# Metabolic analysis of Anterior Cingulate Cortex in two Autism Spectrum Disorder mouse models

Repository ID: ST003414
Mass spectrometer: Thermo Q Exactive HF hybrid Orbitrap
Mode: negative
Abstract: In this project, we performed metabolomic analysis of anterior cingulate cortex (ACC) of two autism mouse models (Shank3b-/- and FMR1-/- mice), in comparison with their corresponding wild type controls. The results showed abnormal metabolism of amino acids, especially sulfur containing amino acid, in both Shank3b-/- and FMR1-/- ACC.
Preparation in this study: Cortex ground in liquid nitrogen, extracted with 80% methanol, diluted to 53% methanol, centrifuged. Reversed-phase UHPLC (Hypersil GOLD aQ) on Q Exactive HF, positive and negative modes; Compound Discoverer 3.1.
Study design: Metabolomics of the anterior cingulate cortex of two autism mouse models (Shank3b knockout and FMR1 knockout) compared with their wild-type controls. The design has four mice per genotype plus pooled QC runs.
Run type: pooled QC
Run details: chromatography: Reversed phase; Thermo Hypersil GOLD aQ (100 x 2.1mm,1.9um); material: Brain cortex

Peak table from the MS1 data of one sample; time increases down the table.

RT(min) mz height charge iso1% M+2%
15.01 340.2866 8.6e5 - - -
15.01 177.0167 8.2e5 - - -
15.01 131.0140 7.7e5 - - -
15.01 151.0202 5.5e5 - - -
15.01 114.9345 4.3e5 - - -
15.01 165.0359 4.2e5 - - -
15.01 151.0233 4.1e5 - - -
15.01 171.1032 4.1e5 - - -
15.01 150.0239 3.6e5 - - -
15.01 311.0217 3.1e5 - - -
15.01 202.0390 2.7e5 - - -
15.03 200.8594 1.2e6 - - -
15.03 260.0458 1.1e6 - - -
15.03 117.9291 1.1e6 - - -
15.03 133.0097 1.0e6 - - -
15.03 195.0270 8.7e5 - - -
15.03 307.0428 8.0e5 - - -
15.03 276.0541 7.7e5 - - -
15.03 293.2494 7.5e5 - - -
15.03 136.8921 7.5e5 - - -
15.03 176.0202 7.0e5 - - -
15.03 132.0133 7.0e5 - - -
15.03 531.2315 6.7e5 - - -
15.03 444.2441 6.3e5 - - -
15.03 235.0393 6.3e5 - - -
15.03 196.0264 6.1e5 - - -
15.03 174.0246 6.0e5 - - -
15.03 161.9361 5.9e5 - - -
15.03 130.0176 5.6e5 - - -
15.03 277.0513 5.5e5 - - -
15.03 141.9290 4.5e5 - - -
15.03 175.0207 4.3e5 - - -
15.03 661.3593 3.8e5 - - -
15.03 611.5272 3.4e5 - - -
15.03 310.0245 3.4e5 - - -
15.03 288.0350 3.4e5 - - -
15.03 242.9622 3.4e5 - - -
15.03 101.9341 3.3e5 - - -
15.03 443.2484 3.1e5 - - -
15.03 110.9761 2.9e5 - - -
15.03 173.0282 2.1e5 - - -
15.04 471.2099 1.2e6 1 36 -
15.04 305.0492 1.1e6 - - -
15.04 275.0575 4.9e5 - - -
15.04 223.0190 3.9e5 - - -
15.04 164.0396 3.3e5 - - -
15.04 115.8986 3.2e5 - - -
15.04 647.3304 3.1e5 - - -
15.04 640.4002 3.1e5 - - -
15.04 485.2247 2.9e5 - - -
15.04 806.5473 2.4e5 - - -
15.04 241.2179 2.4e5 - - -
15.06 417.2423 3.9e5 - - -
15.06 171.1394 2.2e5 - - -
15.08 413.2723 4.5e5 - - -
15.08 606.3792 3.4e5 - - -
15.08 457.2803 3.0e5 - - -
15.08 532.2331 3.0e5 - - -
15.09 364.2555 1.3e6 - - -
15.09 754.4685 5.2e5 - - -
15.09 889.7266 5.0e5 - - -
15.09 209.0429 4.3e5 - - -
15.09 753.4667 4.0e5 - - -
15.09 818.5913 3.8e5 - - -
15.09 143.1082 3.3e5 - - -
15.11 457.2115 1.4e6 - - -
15.11 901.6809 1.0e6 - - -
15.11 680.4460 8.9e5 - - -
15.11 459.2738 6.7e5 - - -
15.11 459.2089 6.5e5 - - -
15.11 902.6826 1.3e6 1 63 -
15.11 679.4464 8.7e5 - - -
15.11 681.4465 8.3e5 - - -
15.11 757.3328 6.4e5 - - -
15.11 349.2369 5.3e5 - - -
15.11 282.0254 4.9e5 - - -
15.11 867.5967 2.9e5 - - -
15.12 342.2712 1.4e6 - - -
15.12 458.2099 1.2e6 - - -
15.12 794.5721 1.2e6 - - -
15.12 415.3078 6.0e5 - - -
15.12 325.2756 5.0e5 - - -
15.12 381.1602 4.6e5 - - -
15.13 401.2897 8.0e5 - - -
15.13 464.3156 6.5e5 - - -
15.13 473.1530 5.4e5 - - -
15.13 631.4812 5.3e5 - - -
15.13 190.0753 3.8e5 - - -
15.14 613.5216 1.1e6 1 50 -
15.14 409.2457 8.7e5 - - -
15.14 568.4824 7.7e5 - - -
15.14 391.2531 7.3e5 - - -
15.14 1090.9835 5.5e5 - - -
15.14 685.3530 4.3e5 - - -
15.15 879.6763 4.9e5 - - -
15.15 795.5751 4.8e5 - - -
15.15 729.3853 9.2e5 1 49 -
15.15 619.4955 4.8e5 - - -
15.15 652.3847 3.6e5 - - -
15.16 436.2932 7.6e5 - - -
